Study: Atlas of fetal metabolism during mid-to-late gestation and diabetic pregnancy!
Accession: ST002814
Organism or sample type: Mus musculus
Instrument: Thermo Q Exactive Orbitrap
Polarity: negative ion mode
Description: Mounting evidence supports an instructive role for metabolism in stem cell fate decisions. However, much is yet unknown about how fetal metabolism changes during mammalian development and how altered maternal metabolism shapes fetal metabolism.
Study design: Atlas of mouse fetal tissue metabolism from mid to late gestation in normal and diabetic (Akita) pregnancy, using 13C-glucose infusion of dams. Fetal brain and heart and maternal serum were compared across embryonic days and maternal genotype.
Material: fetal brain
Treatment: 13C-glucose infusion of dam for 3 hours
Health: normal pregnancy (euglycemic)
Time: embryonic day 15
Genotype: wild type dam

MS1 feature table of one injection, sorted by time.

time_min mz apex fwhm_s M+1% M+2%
8.08 213.0158 3.4e4 24 - -
8.08 157.0603 2.9e4 34 - -
8.08 379.0875 2.3e4 12 - -
8.13 174.0504 1.8e5 18 - -
8.13 304.0779 1.1e5 25 - -
8.13 116.0055 6.4e4 27 - -
8.13 283.0973 5.4e4 25 - -
8.13 532.1533 4.9e4 12 - -
8.13 374.0847 4.8e4 33 - -
8.13 243.0978 3.8e4 12 - -
8.13 133.9943 2.3e4 15 - -
8.13 224.0819 2.3e4 46 - -
8.13 385.1277 2.2e4 12 - -
8.18 131.0335 1.2e5 28 - -
8.18 132.0129 1.1e5 18 - -
8.18 196.0213 9.9e4 22 - -
8.18 236.0766 7.5e4 22 - -
8.18 329.0596 6.8e4 15 - -
8.18 287.0490 4.9e4 12 - -
8.18 392.0954 4.4e4 30 - -
8.18 670.1646 3.7e4 15 - -
8.18 133.0166 3.6e4 22 - -
8.18 337.0773 3.5e4 15 - -
8.18 132.0080 3.4e4 15 - -
8.18 529.1187 3.2e4 12 - -
8.18 401.0142 2.6e4 12 - -
8.18 247.0384 2.5e4 15 - -
8.18 144.0110 1.7e4 16 - -
8.23 306.0497 9.7e4 19 - -
8.23 182.8987 9.7e4 18 - -
8.23 154.0109 9.5e4 22 - -
8.23 354.0715 8.9e4 19 - -
8.23 159.0285 8.1e4 19 - -
8.23 132.0702 8.0e4 18 - -
8.23 190.9909 7.4e4 34 - -
8.23 260.0228 6.5e4 25 - -
8.23 620.1359 5.7e4 12 - -
8.23 662.1463 4.0e4 12 - -
8.23 268.0854 3.7e4 19 - -
8.23 190.9818 2.1e4 16 - -
8.23 112.0107 2.0e4 31 - -
8.28 304.0434 2.1e5 16 34 -
8.28 162.0394 1.5e5 25 - -
8.28 274.1039 1.4e5 19 19 -
8.28 558.0626 1.3e5 22 30 -
8.28 347.0577 1.1e5 34 - -
8.28 206.0118 1.1e5 19 - -
8.28 349.0637 1.1e5 16 - -
8.28 162.0217 1.0e5 25 - -
8.28 348.0600 7.1e4 19 - -
8.28 191.0276 6.8e4 22 - -
8.28 190.9484 6.4e4 31 - -
8.28 549.0988 6.4e4 22 - -
8.28 307.0532 6.0e4 16 - -
8.28 341.1079 5.4e4 31 - -
8.28 659.1118 5.4e4 13 - -
8.28 130.9973 5.2e4 28 - -
8.28 146.9809 4.5e4 37 - -
8.28 208.0454 3.9e4 40 - -
8.28 147.0105 3.8e4 37 - -
8.28 94.9915 3.8e4 37 - -
8.28 364.9841 3.6e4 25 - -
8.28 144.0288 3.0e4 28 - -
8.28 191.0549 2.2e4 13 - -
8.28 220.0819 2.2e4 13 - -
8.28 247.0482 2.1e4 13 - -
8.28 143.0336 2.0e4 13 - -
8.34 280.1031 2.5e5 19 12 -
8.34 229.0109 1.8e5 22 - -
8.34 343.0190 1.7e5 19 - -
8.34 409.0420 1.6e5 16 - -
8.34 203.0662 9.7e4 22 - -
8.34 337.0405 7.6e4 22 - -
8.34 367.0514 7.1e4 25 - -
8.34 192.9870 6.8e4 16 - -
8.34 346.0296 5.5e4 13 - -
8.34 194.0114 4.8e4 22 - -
8.34 248.9830 4.8e4 16 - -
8.34 171.0294 4.4e4 13 - -
8.34 129.0336 3.7e4 44 - -
8.34 391.0315 3.4e4 16 - -
8.34 129.0570 3.4e4 28 - -
8.34 165.0319 2.8e4 16 - -
8.39 366.0425 1.9e5 19 - -
8.39 427.0523 1.4e5 19 - -
8.39 495.0408 1.4e5 16 - -
8.39 224.0224 1.1e5 19 - -
8.39 229.0822 8.8e4 22 - -
8.39 390.9805 7.8e4 22 - -
8.39 313.0033 7.8e4 31 - -
8.39 355.0510 7.2e4 19 - -
8.39 151.9911 6.2e4 16 - -
8.39 160.0237 5.4e4 47 - -
8.39 294.9926 5.2e4 22 - -
8.39 345.0097 5.2e4 16 - -
8.39 372.9698 4.1e4 19 - -
8.39 382.9948 4.0e4 19 - -
8.39 408.0459 3.9e4 19 - -
8.39 225.0259 3.6e4 19 - -
8.39 226.0292 3.2e4 13 - -
